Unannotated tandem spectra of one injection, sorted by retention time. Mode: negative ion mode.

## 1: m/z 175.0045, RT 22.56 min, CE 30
72.9917:15.4 75.0068:5.4 100.0069:19.8 101.0037:46.3 117.0354:4.1 118.9649:8.2 131.0137:5.2 132.0338:2.5 145.0286:21.4 146.0259:36.3 146.9594:100.0

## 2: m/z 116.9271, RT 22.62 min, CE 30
54.0040:4.3 73.0283:5.7 93.0424:4.2 93.9107:5.9 99.9241:23.9 116.9273:100.0

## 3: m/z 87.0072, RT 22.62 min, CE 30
50.4512:24.8 51.7751:23.9 60.6375:25.2 67.6082:30.2 84.8900:27.1 87.0075:100.0

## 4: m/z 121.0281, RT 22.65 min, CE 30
50.1289:5.3 57.2833:6.1 58.9927:6.3 71.6719:8.7 96.7586:5.3 121.0281:100.0

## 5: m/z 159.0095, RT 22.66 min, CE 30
71.9431:1.1 72.9916:1.2 100.0070:7.3 101.0037:18.8 102.9869:1.0 103.8909:0.9 114.9875:1.6 116.0023:1.1 130.9825:5.5 151.8234:0.9 159.0103:100.0

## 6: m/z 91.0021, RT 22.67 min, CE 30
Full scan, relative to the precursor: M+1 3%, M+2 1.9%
72.5043:100.0 83.2970:56.2

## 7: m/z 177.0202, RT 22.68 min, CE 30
57.9964:2.0 78.9575:19.4 92.9938:2.7 100.0078:10.9 101.0036:100.0 113.0008:2.5 131.0139:6.3 132.0338:1.6 133.0294:13.4 134.0261:2.3 141.8676:6.8 146.0258:36.1 158.9245:7.5 174.0091:1.7 175.0039:15.9

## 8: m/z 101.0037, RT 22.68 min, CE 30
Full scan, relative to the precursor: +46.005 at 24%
64.5497:7.7 72.0584:15.6 86.5505:8.3 101.0037:100.0

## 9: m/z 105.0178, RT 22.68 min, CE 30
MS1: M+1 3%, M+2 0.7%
59.0125:15.7 72.9917:68.2 75.0074:11.2 105.0179:100.0

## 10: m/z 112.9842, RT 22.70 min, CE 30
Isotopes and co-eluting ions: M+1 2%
52.4654:1.8 60.1054:1.7 66.2875:1.8 67.8079:1.8 68.9944:100.0 71.5661:1.8 72.5829:3.0 75.8563:1.6 78.5808:1.6 82.5848:1.6 98.4357:1.8 103.7254:1.8 112.9837:4.5

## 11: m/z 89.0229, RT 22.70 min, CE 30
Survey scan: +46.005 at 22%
60.9915:4.7 72.9916:6.4 80.1010:5.0 89.0226:100.0

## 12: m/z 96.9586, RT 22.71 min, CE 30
72.9337:0.7 78.9574:37.0 79.9557:3.9 96.9584:100.0

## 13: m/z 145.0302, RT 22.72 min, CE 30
87.0244:36.0 89.1070:9.3 100.0078:12.0 101.0036:32.9 145.0303:100.0

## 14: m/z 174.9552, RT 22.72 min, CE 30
72.9917:17.6 73.9726:1.4 75.0071:7.3 100.0070:23.4 101.0038:45.0 117.0354:3.5 118.9646:9.7 131.0137:5.5 144.0101:1.9 145.0286:16.8 146.0262:26.3 146.9595:100.0

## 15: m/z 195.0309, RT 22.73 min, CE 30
61.0087:2.9 78.1098:1.0 89.0033:5.6 96.9584:1.1 116.9982:2.5 130.9910:4.0 158.8450:1.7 160.8403:100.0

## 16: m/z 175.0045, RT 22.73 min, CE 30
55.0090:1.6 72.9917:14.4 75.0074:6.7 100.0069:21.4 101.0037:45.1 112.8858:1.8 116.0390:1.7 117.0354:2.9 118.9647:9.1 130.0181:1.8 131.0137:6.3 132.0338:1.8 145.0285:19.4 146.0260:38.4 146.9594:100.0

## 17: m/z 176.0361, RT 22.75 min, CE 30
72.9916:5.4 75.0074:3.6 78.9573:16.7 100.0076:24.4 101.0035:100.0 113.0008:2.5 117.0342:2.1 118.9648:2.1 131.0147:7.3 132.0338:3.2 133.0307:13.5 145.0301:4.1 146.0257:63.6 146.9608:10.9 147.9631:1.9 158.9248:7.5 174.0091:4.0 176.0338:9.8

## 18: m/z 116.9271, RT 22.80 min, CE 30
73.0277:9.5 98.0239:6.0 99.9244:16.7 116.9274:100.0

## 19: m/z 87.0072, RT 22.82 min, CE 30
87.0075:100.0

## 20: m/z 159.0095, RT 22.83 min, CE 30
71.9425:1.4 81.0214:0.9 100.0077:5.7 101.0036:20.8 115.0190:2.4 116.0023:1.0 130.9823:6.1 131.9835:0.9 138.8922:1.0 154.0242:0.9 159.0103:100.0

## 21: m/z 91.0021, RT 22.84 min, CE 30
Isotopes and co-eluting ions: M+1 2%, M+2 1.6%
50.3572:66.9 64.4775:68.4 66.1863:65.5 72.5020:100.0 72.9916:73.8

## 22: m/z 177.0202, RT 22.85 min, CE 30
67.9485:1.2 78.9574:22.2 92.9947:3.2 100.0076:11.7 101.0035:100.0 113.0008:2.1 119.0140:1.4 131.0137:6.2 132.0338:1.6 133.0294:12.4 134.0246:2.2 141.8673:5.8 146.0258:41.3 147.0286:3.3 158.9247:7.6 174.0069:2.1 175.0038:19.8

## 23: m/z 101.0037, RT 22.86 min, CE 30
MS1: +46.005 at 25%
72.0590:7.0 73.5993:7.6 93.5827:9.0 95.4388:7.5 101.0035:100.0

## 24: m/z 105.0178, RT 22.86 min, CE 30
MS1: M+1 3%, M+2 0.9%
59.0125:12.0 72.9916:66.8 75.0074:15.1 105.0178:100.0

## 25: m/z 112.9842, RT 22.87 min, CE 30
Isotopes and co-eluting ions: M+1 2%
58.0501:1.7 62.9912:1.8 68.9943:100.0 72.9349:2.3 79.9916:1.9 112.9837:6.1

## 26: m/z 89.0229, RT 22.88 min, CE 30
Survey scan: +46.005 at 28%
52.9324:4.8 60.9915:8.6 71.0123:8.9 89.0232:100.0

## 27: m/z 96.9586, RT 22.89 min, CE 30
67.0652:0.6 78.9574:35.4 79.9556:4.1 96.9584:100.0

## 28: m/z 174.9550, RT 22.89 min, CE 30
72.9918:19.0 75.0075:7.6 100.0071:20.3 101.0037:48.0 117.0354:4.7 118.9651:9.4 126.9693:1.7 128.1348:1.4 131.0137:6.0 145.0284:17.3 146.0258:27.8 146.9594:100.0 147.9631:2.1

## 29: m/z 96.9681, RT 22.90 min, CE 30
52.9499:1.6 72.9337:2.0 78.9574:100.0 79.9558:9.9

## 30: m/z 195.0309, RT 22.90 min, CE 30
72.9349:1.2 75.0074:1.4 89.0033:4.8 92.9275:1.4 116.9994:2.4 120.8818:1.0 130.9910:4.6 158.8469:2.3 160.8403:100.0 193.0154:2.0

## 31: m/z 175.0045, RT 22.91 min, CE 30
69.0073:1.4 72.9917:16.3 75.0075:9.2 100.0070:24.9 101.0037:45.7 106.1104:1.7 117.0354:3.5 118.9647:9.5 130.0181:2.6 131.0136:8.3 133.1022:1.7 145.0287:17.4 146.0259:42.2 146.9594:100.0 147.9631:1.9

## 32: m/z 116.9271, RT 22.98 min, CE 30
51.0379:3.4 73.0277:4.4 99.9244:15.0 116.9272:100.0

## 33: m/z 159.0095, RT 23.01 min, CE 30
60.0802:0.8 83.0660:0.8 97.0644:1.0 100.0069:5.1 101.0036:18.4 102.9879:0.8 114.8683:1.0 115.0190:2.1 130.9827:4.5 159.0103:100.0

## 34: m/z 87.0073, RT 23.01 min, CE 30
50.0787:47.6 56.9174:48.2 79.0893:44.3 87.0075:100.0

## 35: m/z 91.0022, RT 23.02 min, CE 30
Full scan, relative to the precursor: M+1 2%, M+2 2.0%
56.1841:74.1 72.5026:100.0 72.9916:81.4

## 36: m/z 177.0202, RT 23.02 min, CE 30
57.9968:1.9 72.9916:1.8 75.0068:1.4 78.9574:19.9 100.0075:12.0 101.0036:100.0 113.0008:3.2 131.0148:7.1 133.0294:20.1 134.0246:3.1 141.8675:6.8 146.0258:41.2 147.0100:1.5 158.9252:8.1 174.0091:2.5 175.0038:20.9

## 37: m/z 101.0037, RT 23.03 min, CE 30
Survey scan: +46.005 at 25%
57.1577:6.1 72.0579:14.1 101.0035:100.0

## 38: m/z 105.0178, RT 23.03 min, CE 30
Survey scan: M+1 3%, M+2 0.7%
59.0125:17.3 72.9916:63.5 75.0074:14.5 105.0178:100.0

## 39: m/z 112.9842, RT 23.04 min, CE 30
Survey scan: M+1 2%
57.6718:1.9 61.7117:1.9 68.9943:100.0 69.7207:15.4 86.9952:1.9 97.7144:3.4 112.9849:3.8

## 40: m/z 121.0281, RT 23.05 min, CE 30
61.9978:4.7 63.1818:5.3 72.9331:5.0 87.7146:4.5 91.4989:5.0 95.6053:4.5 121.0280:100.0

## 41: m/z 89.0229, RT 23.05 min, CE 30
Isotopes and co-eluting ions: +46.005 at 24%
59.0125:5.8 60.9920:10.6 72.9331:6.9 78.9860:5.1 89.0233:100.0

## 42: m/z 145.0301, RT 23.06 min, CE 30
54.8318:7.3 67.5529:6.4 70.8033:6.7 71.2792:6.9 87.0244:26.1 89.1685:6.8 101.0036:16.6 118.3872:8.6 145.0299:100.0

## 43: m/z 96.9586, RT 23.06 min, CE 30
72.9325:0.8 78.9574:40.8 79.9556:5.1 96.9584:100.0

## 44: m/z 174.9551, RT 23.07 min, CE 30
72.9917:15.6 75.0074:7.3 90.1273:1.6 100.0069:21.9 101.0037:47.6 117.0342:4.9 118.9647:8.3 130.0181:2.3 131.0138:7.7 145.0285:16.9 146.0261:24.0 146.9595:100.0

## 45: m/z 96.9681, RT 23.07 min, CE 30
69.9654:1.9 78.9574:100.0 79.9557:7.5

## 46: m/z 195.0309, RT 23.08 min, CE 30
61.0087:2.6 75.0074:1.2 89.0036:5.3 116.9982:2.1 130.9910:3.8 158.8469:2.1 160.8404:100.0

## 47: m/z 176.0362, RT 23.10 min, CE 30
72.9916:6.7 75.0074:4.8 78.9573:17.9 92.9947:2.2 100.0076:21.8 101.0035:100.0 117.0354:2.7 118.9648:2.4 131.0152:6.3 132.0338:1.9 133.0309:10.6 145.0285:5.8 146.0258:62.8 146.9607:9.3 147.9631:3.0 158.9248:5.6 174.0091:3.7 176.0336:8.5

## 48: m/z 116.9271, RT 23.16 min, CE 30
73.0283:9.4 87.9958:4.4 99.9245:18.4 116.9273:100.0

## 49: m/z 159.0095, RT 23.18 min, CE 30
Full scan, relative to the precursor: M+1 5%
71.9437:1.3 72.9916:1.2 75.0740:0.9 97.0010:0.9 100.0070:5.5 101.0036:20.5 115.0190:2.2 116.0023:1.1 116.9274:0.8 130.9825:6.7 159.0103:100.0

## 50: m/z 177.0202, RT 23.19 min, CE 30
57.9968:2.0 78.9575:19.2 92.9947:3.4 100.0078:13.2 101.0037:100.0 102.0066:1.7 131.0137:6.0 132.0338:2.9 133.0294:12.5 134.0261:1.9 141.8673:5.8 146.0260:35.3 147.0286:2.7 158.9248:5.2 174.0091:2.0 175.0042:20.3

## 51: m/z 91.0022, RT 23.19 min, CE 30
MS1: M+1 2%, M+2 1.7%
52.6164:69.2 56.7674:69.6 57.8008:88.1 61.1981:82.8 71.0770:74.9 72.6621:89.2 72.9916:100.0 82.2661:71.9

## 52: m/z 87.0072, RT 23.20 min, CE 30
50.6975:42.0 82.4022:40.9 87.0075:100.0

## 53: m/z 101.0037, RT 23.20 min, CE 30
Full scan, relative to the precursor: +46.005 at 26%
55.1672:6.1 57.8780:6.7 59.2986:7.2 72.1705:8.9 101.0036:100.0

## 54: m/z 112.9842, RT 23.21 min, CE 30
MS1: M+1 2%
68.9943:100.0 72.0573:2.9 87.7536:1.7 112.9849:2.9

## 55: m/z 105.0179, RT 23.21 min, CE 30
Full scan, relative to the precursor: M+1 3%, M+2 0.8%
59.0125:20.8 64.9158:3.6 72.9916:59.4 75.0074:13.6 105.0178:100.0

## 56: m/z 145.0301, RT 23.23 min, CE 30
64.1702:6.7 72.5811:10.3 75.7223:8.3 82.4455:6.8 87.0244:34.2 95.2384:8.7 101.0036:22.6 138.5172:8.2 145.0304:100.0

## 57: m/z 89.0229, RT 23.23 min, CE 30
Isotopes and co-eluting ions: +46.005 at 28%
59.0125:5.9 60.9915:7.6 67.8880:4.9 72.9325:6.2 89.0233:100.0

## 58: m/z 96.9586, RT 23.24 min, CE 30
78.9574:36.9 79.9556:4.7 96.9584:100.0

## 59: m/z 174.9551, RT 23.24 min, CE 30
65.9063:1.6 72.9916:18.0 75.0074:6.6 77.0213:1.9 100.0070:19.7 101.0036:45.6 117.0354:4.5 118.9651:8.6 130.0167:1.9 131.0140:7.7 145.0284:21.0 146.0258:30.4 146.9594:100.0

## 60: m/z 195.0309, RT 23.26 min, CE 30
61.0087:2.3 72.9325:1.8 75.0074:1.7 76.9835:1.3 89.0034:6.5 104.9985:1.5 116.9982:1.7 130.9910:4.2 158.8450:2.6 160.8404:100.0 193.0154:2.2

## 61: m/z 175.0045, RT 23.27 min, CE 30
72.9917:14.3 75.0068:6.3 100.0069:20.1 101.0037:43.2 111.0064:1.6 117.0354:3.3 118.9653:8.2 130.0181:3.2 131.0139:7.0 132.0338:2.6 145.0287:14.0 146.0259:32.6 146.9594:100.0

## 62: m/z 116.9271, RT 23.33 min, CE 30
62.0265:3.8 73.0277:7.5 99.9245:20.7 116.9273:100.0

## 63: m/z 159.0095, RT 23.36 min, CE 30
71.9449:1.0 72.9916:1.1 75.9039:0.9 100.0069:5.3 101.0036:22.9 102.9879:1.4 115.0190:1.9 129.0351:1.0 130.9822:5.3 159.0103:100.0

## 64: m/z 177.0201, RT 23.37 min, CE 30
78.9574:16.8 92.9947:2.1 100.0069:10.0 101.0036:100.0 113.0008:2.4 117.0354:1.3 131.0140:7.0 132.0338:1.5 133.0294:15.8 134.0246:1.7 141.8673:7.2 146.0258:35.4 147.0083:1.8 158.9247:6.9 175.0040:15.0

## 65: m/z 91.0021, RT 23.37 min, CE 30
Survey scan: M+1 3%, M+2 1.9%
55.0407:100.0 72.6604:94.2

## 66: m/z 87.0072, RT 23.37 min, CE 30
55.8885:41.4 87.0075:100.0

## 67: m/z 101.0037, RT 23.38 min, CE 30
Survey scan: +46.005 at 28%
51.2446:6.4 54.4083:5.9 69.0122:5.9 70.6245:7.2 71.8512:10.9 96.2568:6.1 101.0037:100.0

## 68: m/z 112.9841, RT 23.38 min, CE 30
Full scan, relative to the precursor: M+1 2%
59.1313:1.8 62.1374:1.7 68.9942:100.0 92.2297:1.8 107.1085:2.0 112.9849:4.6

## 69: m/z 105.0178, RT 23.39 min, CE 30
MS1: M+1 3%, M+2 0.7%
57.0848:3.1 59.0125:14.2 72.9917:50.2 75.0074:11.6 105.0180:100.0

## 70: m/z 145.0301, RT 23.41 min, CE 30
72.5823:10.3 87.0244:25.8 90.8252:8.2 96.6377:9.1 101.0036:34.6 110.4681:7.9 119.3299:7.7 145.0302:100.0

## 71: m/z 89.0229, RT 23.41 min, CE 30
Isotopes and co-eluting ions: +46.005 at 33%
64.5748:5.6 72.9916:7.7 75.4562:4.4 89.0232:100.0

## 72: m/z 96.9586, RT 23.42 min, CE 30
71.6569:1.0 78.9574:37.8 79.9557:4.8 96.9584:100.0

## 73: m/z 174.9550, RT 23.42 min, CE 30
72.9916:16.8 75.0076:9.5 100.0078:21.1 101.0037:46.2 117.0342:3.6 118.9648:10.9 130.0181:4.2 131.0135:8.2 145.0285:21.0 146.0258:27.2 146.9594:100.0

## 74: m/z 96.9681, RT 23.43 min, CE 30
72.9313:2.1 78.9574:100.0 79.9558:10.7

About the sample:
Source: Homo sapiens
Mass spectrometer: Agilent 6545 QTOF
Preparation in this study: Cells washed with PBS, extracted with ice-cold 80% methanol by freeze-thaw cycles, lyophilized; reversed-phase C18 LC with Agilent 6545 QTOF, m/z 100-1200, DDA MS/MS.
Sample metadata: material: breast cancer cells; genotype: KDM2B knockdown (shKDM2B); strain: MDA-MB-231; extract: 80% methanol; chromatography: Reversed phase; Agilent InfityLab Poroshell 120 SB-C18 (100 x 2.1mm, 2.7um)
Title: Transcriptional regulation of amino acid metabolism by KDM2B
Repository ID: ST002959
